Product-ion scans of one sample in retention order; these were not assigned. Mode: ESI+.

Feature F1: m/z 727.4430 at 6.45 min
95.0557 19
109.0742 6
111.0880 6
194.9834 26
299.2488 4
467.4055 100
468.4068 29
537.4869 5

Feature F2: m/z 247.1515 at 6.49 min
70.0323 8
83.0282 4
98.0309 7
107.0366 6
120.0547 35
121.0553 5
124.0609 100
125.0639 5
148.0639 21
154.0515 20
155.0526 6
165.0938 8

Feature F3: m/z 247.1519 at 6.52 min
70.0325 5
98.0309 9
103.0279 5
107.0326 5
120.0545 19
124.0612 100
125.0650 7
148.0639 21
154.0511 24
165.0907 12

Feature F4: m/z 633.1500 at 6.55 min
73.0128 3
96.0590 2
109.0704 3
167.0341 3
184.8704 2
194.9836 40
223.0487 11
224.0433 4
225.0277 6
225.0469 11
226.0298 4
227.0231 3
268.9831 3
281.0394 3
282.0385 3
283.0297 4
284.9975 6
286.0000 4
286.9954 8
299.0489 13
300.0530 7
301.0443 13
302.0460 2
303.0068 2
343.0003 4
355.0600 14
356.0615 14
357.0598 30
358.0590 12
360.0196 5
361.0156 10
362.0155 3
373.0924 4
439.3760 5
523.4677 6
633.1506 100

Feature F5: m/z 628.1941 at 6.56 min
73.0140 13
149.0214 7
167.0343 10
194.9842 9
207.0143 8
223.0473 56
224.0453 12
225.0262 37
226.0294 6
266.9823 16
267.9875 5
281.0386 13
282.0419 6
284.9985 54
285.9980 14
286.9959 8
299.0493 57
300.0537 11
301.0510 7
303.0102 5
341.0076 8
355.0618 100
356.0620 36
357.0598 25
358.0572 5
359.0189 31
360.0214 9
361.0214 9
371.0935 13
372.0916 7
373.0717 6
429.0837 5
431.0811 5
439.3811 4
625.0376 14
625.2798 4

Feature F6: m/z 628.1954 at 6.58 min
73.0144 10
149.0231 10
167.0332 8
194.9854 8
207.0142 8
223.0469 53
224.0473 18
225.0272 32
226.0269 7
227.0253 8
239.0823 4
266.9864 15
281.0374 14
284.9972 45
285.9991 13
286.9965 9
297.0705 6
299.0505 69
300.0509 18
301.0472 12
303.0065 6
355.0600 100
356.0620 38
357.0629 20
358.0571 6
359.0199 28
360.0224 10
361.0168 6
371.0919 15
372.0943 5
373.0850 8
430.0829 4
439.3764 8
453.3883 5
624.0267 4
625.0331 13

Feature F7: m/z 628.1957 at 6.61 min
73.0141 5
91.0290 7
167.0354 7
194.9813 7
223.0463 52
224.0463 16
225.0255 25
226.0253 11
227.0226 8
266.9846 11
281.0452 10
282.0414 7
284.9984 50
285.9957 10
286.9948 12
297.0691 6
299.0499 63
300.0493 20
301.0473 8
341.0083 7
355.0611 100
356.0602 27
357.0601 27
358.0675 10
359.0208 31
360.0191 11
361.0170 7
371.0945 20
372.0943 8
373.0765 6
429.0819 10
430.0835 5
439.3719 7
453.3920 10
625.0388 27
626.0383 5

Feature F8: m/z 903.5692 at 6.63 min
187.0397 1
523.4756 1
903.5698 100

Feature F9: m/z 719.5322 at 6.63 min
81.0376 2
84.9976 3
95.0558 3
97.0008 2
109.0046 2
123.0930 2
125.1071 3
127.0133 10
145.0261 6
153.1040 3
167.1207 2
176.9713 4
187.0405 100
188.0445 8
194.9843 43
205.0532 3
205.1776 8
207.1931 2
223.1878 8
224.1909 2
241.2024 8
242.2004 2
299.2452 12
300.2531 3
317.2569 2
327.2462 2
385.2513 27
386.2567 8
523.4711 12
524.4754 3
551.5023 5
717.3857 2
717.4619 7
717.5314 3

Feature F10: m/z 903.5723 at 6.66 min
187.0410 2
434.2138 2
523.4647 2
901.5598 3
903.5695 100

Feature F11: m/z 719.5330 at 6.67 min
84.9977 4
95.0566 4
109.0004 3
123.0906 5
127.0138 11
135.0903 5
145.0257 8
187.0407 70
188.0414 6
194.9836 100
205.1762 13
223.1859 10
225.2048 4
299.2466 20
385.2528 12
523.4680 16
524.4770 7
545.4542 6
551.5023 15
717.4727 17

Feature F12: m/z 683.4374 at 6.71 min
271.2165 3
313.2274 11
413.2618 2
441.2068 10
442.2084 4
469.2326 6
495.2713 3
497.2634 7
498.2695 3
507.3993 4
509.4526 3
549.4111 2
565.5198 5
587.4991 3
681.4272 2
683.4346 100

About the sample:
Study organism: Skin microbe isolates
Instrument: impact HD
This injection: material: culture extract of skin isolate; setting: human skin isolate; medium: TSB; extract: SPE HLB, 100% MeOH elution
Data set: Human Skin Microbiome Isolates
